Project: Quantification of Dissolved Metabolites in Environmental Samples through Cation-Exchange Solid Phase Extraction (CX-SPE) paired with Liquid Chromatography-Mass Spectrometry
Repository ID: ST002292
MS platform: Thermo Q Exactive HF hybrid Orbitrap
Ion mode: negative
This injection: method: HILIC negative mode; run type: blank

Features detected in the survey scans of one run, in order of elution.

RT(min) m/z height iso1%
2.35 119.034 7.0e4 -
2.35 144.975 5.8e4 -
2.35 393.010 4.0e4 -
2.35 261.114 3.8e4 -
2.37 140.046 5.7e4 -
2.37 98.035 5.5e4 -
2.37 164.899 4.3e4 -
2.37 503.208 4.0e4 -
2.38 162.902 6.9e4 -
2.38 84.019 6.7e4 -
2.38 179.057 4.9e4 -
2.38 170.101 4.4e4 -
2.38 125.071 3.7e4 -
2.40 162.078 1.5e5 -
2.40 133.059 6.5e4 -
2.40 204.089 5.5e4 -
2.40 200.057 4.3e4 -
2.40 208.043 4.3e4 -
2.43 167.053 1.4e5 -
2.43 184.109 7.2e4 -
2.43 61.027 7.0e4 -
2.43 212.130 6.7e4 -
2.45 379.138 4.2e4 -
2.46 202.073 1.1e5 -
2.46 79.029 6.9e4 -
2.46 237.090 4.6e4 -
2.46 187.073 4.2e4 -
2.48 141.000 1.3e5 -
2.48 170.061 8.8e4 -
2.48 227.194 5.7e4 -
2.49 235.028 5.9e4 -
2.49 61.004 5.3e4 -
2.51 118.050 4.4e4 -
2.52 119.060 1.1e5 -
2.52 148.062 6.1e4 -
2.52 199.073 5.4e4 -
2.52 211.074 5.2e4 -
2.52 155.035 4.7e4 -
2.52 242.104 4.3e4 -
2.54 243.100 5.7e4 -
